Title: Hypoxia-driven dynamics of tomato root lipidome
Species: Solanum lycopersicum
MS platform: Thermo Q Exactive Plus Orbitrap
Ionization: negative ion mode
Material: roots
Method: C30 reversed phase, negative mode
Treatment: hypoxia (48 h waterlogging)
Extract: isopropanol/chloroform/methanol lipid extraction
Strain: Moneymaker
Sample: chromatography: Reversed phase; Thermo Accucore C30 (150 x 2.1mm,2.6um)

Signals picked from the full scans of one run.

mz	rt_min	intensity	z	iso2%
280.8982	26.80	4.6e5	-	-
222.8777	26.80	4.0e5	-	-
219.8781	26.80	2.6e5	-	-
216.8790	26.80	2.5e5	-	-
221.8783	26.80	1.6e5	-	-
154.9725	26.80	1.5e5	-	-
146.9221	26.80	1.3e5	-	-
146.9647	26.80	1.3e5	-	-
195.0243	26.80	1.1e5	-	-
243.9528	26.80	1.0e5	-	-
163.8392	26.80	9.5e4	-	-
170.8322	26.80	8.8e4	-	-
160.8915	26.80	8.6e4	-	-
293.0491	26.80	7.2e4	-	-
165.8363	26.80	7.1e4	-	-
214.9086	26.80	7.0e4	-	-
144.0266	26.80	6.5e4	-	-
113.0227	26.88	2.6e5	-	-
929.7452	26.90	1.9e5	1	22
146.9219	26.90	9.7e4	-	-
116.9197	26.92	4.5e5	-	-
112.9874	26.92	1.9e5	-	-
112.9449	26.94	2.1e5	-	-
113.0221	26.94	1.7e5	-	-
150.8884	26.94	7.7e4	-	-
117.9349	26.96	4.1e5	-	-
112.9883	26.96	2.3e5	-	-
112.9807	26.96	1.9e5	-	-
200.8581	26.96	1.7e5	-	-
317.0057	26.96	1.2e5	-	-
333.8559	26.96	1.0e5	-	-
330.8569	26.96	8.4e4	-	-
338.8575	26.96	6.9e4	-	-
112.9802	26.98	2.1e5	-	-
133.9223	26.98	1.9e5	-	-
335.8561	26.98	7.0e4	-	-
180.9721	27.06	4.6e5	-	-
929.7454	27.06	2.5e5	1	25
154.9725	27.06	2.4e5	-	-
224.8798	27.06	1.6e5	-	-
221.8783	27.06	1.6e5	-	-
195.0242	27.06	1.5e5	-	-
146.9224	27.06	1.2e5	-	-
264.9343	27.06	1.1e5	-	-
170.8322	27.06	1.0e5	-	-
165.8363	27.06	8.7e4	-	-
129.9745	27.06	7.5e4	-	-
293.0491	27.06	6.7e4	-	-
216.8790	27.08	2.4e5	-	-
239.0594	27.08	1.4e5	-	-
313.0785	27.08	1.0e5	-	-
163.8392	27.08	9.9e4	-	-
184.8889	27.08	9.5e4	-	-
168.8352	27.08	8.2e4	-	-
272.0194	27.08	7.6e4	-	-
144.0266	27.08	7.4e4	-	-
165.0398	27.08	6.6e4	-	-
112.9808	27.18	1.9e5	-	-
113.0218	27.18	1.4e5	-	-
112.9801	27.21	2.1e5	-	-
112.9455	27.22	2.1e5	-	-
239.0594	27.24	1.0e5	-	-
313.0786	27.24	6.1e4	-	-
146.9222	27.26	1.1e5	-	-
943.7606	27.28	1.8e5	1	-
146.9647	27.29	1.2e5	-	-
294.9502	27.30	5.4e5	-	-
280.8982	27.30	4.4e5	1	-
145.0494	27.30	2.4e5	-	-
241.8562	27.30	1.3e5	-	-
384.9353	27.30	9.7e4	-	-
317.0057	27.30	8.9e4	-	-
243.8533	27.30	8.8e4	-	-
157.0495	27.30	7.2e4	-	-
268.8756	27.30	6.9e4	-	-
711.6661	27.32	3.3e5	1	12
113.0233	27.32	2.1e5	-	-
234.9235	27.32	8.9e4	-	-
112.9459	27.35	1.9e5	-	-
146.9222	27.38	8.3e4	-	-
112.9799	27.40	1.8e5	-	-
943.7606	27.42	3.9e5	1	24
146.9221	27.43	1.0e5	-	-
100.9321	27.44	5.7e5	-	-
957.7763	27.47	4.2e5	1	23
809.7030	27.48	6.1e4	1	-
113.0229	27.51	2.5e5	-	-
143.0702	27.51	6.6e4	-	-
146.9223	27.56	9.1e4	-	-
239.0594	27.59	8.3e4	-	-
112.9801	27.61	2.1e5	-	-
112.9449	27.61	2.0e5	-	-
958.7792	27.61	1.1e5	-	-
117.9349	27.67	3.8e5	-	-
113.0229	27.67	2.4e5	-	-
348.8856	27.67	8.9e4	-	-
983.7919	27.69	2.0e5	1	-
280.8982	27.72	4.4e5	-	-
384.9352	27.72	1.7e5	-	-
281.8980	27.72	6.5e4	-	-
165.8362	27.72	6.4e4	-	-
163.8391	27.72	6.3e4	-	-
112.9448	27.79	1.9e5	-	-
112.9459	27.83	2.0e5	-	-
113.0234	27.85	2.1e5	-	-
739.6975	27.87	2.8e5	1	18
983.7919	27.87	1.9e5	1	-
997.8071	28.01	1.3e5	1	-
971.7917	28.03	7.9e4	-	-
113.0226	28.05	2.3e5	-	-
112.9805	28.05	2.0e5	-	-
985.8074	28.07	1.4e5	1	-
114.9884	28.12	1.5e5	-	-
753.7130	28.15	3.3e5	1	12
997.8079	28.15	7.3e4	-	-
145.0858	28.15	7.0e4	-	-
302.9537	28.17	6.6e4	-	-
117.9273	28.20	4.0e5	-	-
100.9245	28.20	1.3e5	-	-
117.9349	28.22	4.2e5	-	-
224.8798	28.22	1.8e5	-	-
272.0194	28.22	1.4e5	-	-
160.8916	28.22	8.0e4	-	-
154.9725	28.25	2.6e5	-	-
149.9357	28.25	2.3e5	-	-
190.8875	28.25	1.4e5	-	-
188.8870	28.25	9.3e4	-	-
226.9627	28.25	8.3e4	-	-
236.9207	28.25	7.1e4	-	-
251.8850	28.25	6.6e4	-	-
116.9195	28.28	4.3e5	-	-
213.9101	28.28	3.4e5	1	-
112.9448	28.28	2.0e5	-	-
210.9158	28.28	1.8e5	-	-
228.9053	28.36	3.9e5	-	-
112.9805	28.36	2.3e5	-	-
767.7286	28.36	7.9e4	1	-
281.8980	28.40	6.6e4	-	-
317.0057	28.43	2.0e5	-	-
112.9459	28.45	1.9e5	-	-
214.9086	28.48	9.8e4	-	-
113.0234	28.53	2.4e5	-	-
112.9804	28.53	2.1e5	-	-
348.8856	28.60	1.4e5	-	-
113.0225	28.65	2.3e5	-	-
103.0386	28.72	1.7e5	-	-
246.8523	28.72	1.0e5	-	-
112.9801	28.78	2.1e5	-	-
243.9528	28.78	1.9e5	-	-
112.9464	28.78	1.6e5	-	-
241.8562	28.81	3.7e5	-	-
146.9647	28.81	2.6e5	-	-
163.8392	28.81	2.4e5	-	-
234.9235	28.81	2.2e5	-	-
165.8363	28.81	2.2e5	-	-
243.8533	28.81	2.2e5	-	-
190.8585	28.81	2.1e5	-	-
170.8322	28.81	2.0e5	-	-
195.0242	28.81	1.8e5	-	-
144.0266	28.81	1.3e5	-	-
192.8557	28.81	1.3e5	-	-
170.9432	28.81	1.3e5	-	-
168.8352	28.81	1.2e5	-	-
293.0491	28.81	1.2e5	-	-
264.9344	28.81	9.6e4	-	-
129.9745	28.81	9.5e4	-	-
285.0316	28.81	8.6e4	-	-
172.8290	28.81	7.8e4	-	-
196.8781	28.81	7.6e4	-	-
167.8332	28.81	6.7e4	-	-
296.8930	28.81	6.1e4	-	-
268.8756	28.86	1.1e5	-	-
113.0229	28.91	2.6e5	-	-
319.8726	28.93	3.2e5	-	-
112.9805	28.93	2.0e5	-	-
397.8886	28.93	1.3e5	-	-
138.0184	28.96	1.7e5	-	-
338.8576	28.96	7.4e4	-	-
182.9877	29.01	1.2e5	-	-
455.8475	29.01	9.3e4	-	-
248.8492	29.03	1.2e5	-	-
330.8569	29.03	1.1e5	-	-
112.9448	29.06	2.0e5	-	-
396.8909	29.07	6.9e4	-	-
112.9800	29.13	2.1e5	-	-
321.8696	29.13	1.1e5	-	-
520.9098	29.13	6.5e4	-	-
333.8559	29.44	1.1e5	-	-
112.9804	29.53	2.0e5	-	-
851.8222	29.53	8.7e4	1	-
336.8555	29.58	1.6e5	-	-
258.8756	29.61	8.3e4	-	-
113.0228	29.66	2.3e5	-	-
334.8547	29.66	1.2e5	-	-
137.0232	29.66	9.3e4	-	-
150.8884	29.70	9.0e4	-	-
332.8548	29.70	7.4e4	-	-
136.8904	29.72	2.6e5	-	-
112.9805	29.72	2.3e5	-	-
112.9454	29.72	2.0e5	-	-
